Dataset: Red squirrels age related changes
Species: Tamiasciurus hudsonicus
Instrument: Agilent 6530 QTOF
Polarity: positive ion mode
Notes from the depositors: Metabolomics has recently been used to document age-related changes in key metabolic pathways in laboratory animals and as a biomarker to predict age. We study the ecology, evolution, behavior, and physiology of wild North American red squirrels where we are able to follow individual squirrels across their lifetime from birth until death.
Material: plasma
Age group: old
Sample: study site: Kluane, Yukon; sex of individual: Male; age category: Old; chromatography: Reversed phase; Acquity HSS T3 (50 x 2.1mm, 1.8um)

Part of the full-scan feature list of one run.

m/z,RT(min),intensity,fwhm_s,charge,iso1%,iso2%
824.322,17.97,2.7e4,10,-,-,-
828.563,17.97,2.6e4,10,2,81,-
828.314,17.97,2.1e4,10,2,119,-
820.580,17.98,7.0e4,9,2,89,-
824.572,17.98,4.6e4,10,2,83,-
820.331,17.98,4.0e4,9,-,-,-
820.829,17.99,7.5e4,9,2,57,-
815.333,18.00,7.4e5,8,2,49,-
815.084,18.00,7.0e5,8,2,84,-
814.836,18.00,3.8e5,8,-,-,-
817.073,18.00,1.9e4,9,-,-,-
529.313,18.04,2.4e4,5,1,31,8
356.280,18.06,3.7e4,5,1,22,4
761.315,18.08,2.0e4,5,1,13,-
761.066,18.09,2.1e4,5,2,68,-
239.163,18.15,2.2e4,5,1,13,-
309.205,18.17,6.0e4,5,1,17,-
746.810,18.26,2.6e4,5,2,62,-
747.060,18.26,2.2e4,5,2,46,-
995.079,18.27,2.1e4,5,3,165,-
289.142,18.32,4.5e4,5,1,18,-
235.134,18.33,3.8e4,5,1,15,-
337.106,18.33,2.9e4,5,1,21,4
371.220,18.38,2.3e4,5,1,22,-
616.176,18.40,4.4e4,5,1,41,9
371.220,18.55,9.5e4,5,1,24,4
331.228,18.56,9.4e4,5,1,21,4
538.278,18.56,1.9e4,9,-,-,-
498.289,18.58,2.9e4,10,-,-,-
437.195,18.59,2.5e5,6,1,26,5
415.213,18.60,1.9e5,5,1,26,5
302.216,18.60,8.1e4,5,1,20,6
432.239,18.60,7.8e4,6,1,27,6
851.398,18.60,6.7e4,4,1,50,17
716.420,18.60,3.8e4,4,1,46,17
84.960,18.85,3.0e4,82,-,-,-
620.401,18.85,5.2e4,5,1,35,9
358.296,18.91,4.1e4,5,1,23,4
437.197,18.93,2.5e4,5,1,27,5
125.987,18.95,7.5e4,82,-,-,-
279.158,19.02,4.5e4,5,1,17,-
353.231,19.02,2.3e4,5,1,23,-
249.183,19.03,3.1e4,5,1,17,-
328.231,19.13,2.0e4,5,1,26,8
343.296,19.21,3.8e4,5,1,22,-
999.237,19.22,3.5e4,10,-,-,-
874.581,19.23,3.6e4,10,-,-,-
874.454,19.23,2.6e4,4,2,103,-
999.379,19.24,4.7e4,9,-,-,-
874.704,19.24,3.8e4,9,-,-,-
874.828,19.24,3.5e4,9,-,-,-
755.396,19.24,2.4e4,9,-,-,-
875.071,19.24,1.9e4,10,-,-,-
971.219,19.25,2.1e5,9,-,-,-
971.079,19.25,2.0e5,9,-,-,-
970.939,19.25,1.4e5,9,-,-,-
850.065,19.25,1.0e5,9,-,-,-
971.638,19.25,8.9e4,9,-,-,-
755.614,19.25,3.5e4,9,-,-,-
971.922,19.25,3.5e4,10,-,-,-
755.505,19.25,3.2e4,9,3,74,-
972.070,19.25,2.1e4,4,-,-,-
971.360,19.25,1.8e5,9,-,-,-
971.500,19.25,1.3e5,9,-,-,-
849.942,19.25,1.2e5,10,-,-,-
849.818,19.25,1.1e5,9,-,-,-
849.695,19.25,8.2e4,9,2,95,-
971.778,19.25,5.8e4,9,-,-,-
850.310,19.25,5.2e4,9,-,-,-
849.572,19.25,4.0e4,10,-,-,-
850.434,19.25,3.3e4,9,-,-,-
970.797,19.26,7.2e4,9,-,-,-
850.554,19.26,2.1e4,10,-,-,-
755.725,19.27,2.9e4,9,-,-,-
997.938,19.35,2.2e4,11,-,-,-
872.697,19.36,2.5e4,11,2,100,-
997.515,19.37,4.7e4,10,-,-,-
997.375,19.37,4.3e4,11,-,-,-
997.797,19.37,3.1e4,11,-,-,-
997.234,19.37,3.1e4,11,-,-,-
997.656,19.38,4.0e4,10,-,-,-
872.952,19.38,3.7e4,11,-,-,-
872.827,19.38,3.3e4,11,2,54,-
873.074,19.38,3.1e4,11,-,-,-
848.188,19.39,1.3e5,11,-,-,-
848.312,19.39,1.1e5,11,-,-,-
969.775,19.39,5.9e4,11,-,-,-
848.557,19.39,5.2e4,11,-,-,-
753.945,19.39,3.5e4,12,-,-,-
969.215,19.40,2.1e5,11,-,-,-
969.356,19.40,1.9e5,11,-,-,-
968.934,19.40,1.5e5,11,-,-,-
969.495,19.40,1.4e5,11,-,-,-
848.065,19.40,1.2e5,11,-,-,-
969.635,19.40,9.8e4,11,-,-,-
847.942,19.40,8.8e4,11,2,92,-
968.794,19.40,7.5e4,11,-,-,-
847.816,19.40,4.4e4,11,-,-,-
969.916,19.40,3.7e4,11,-,-,-
848.679,19.40,3.4e4,11,-,-,-
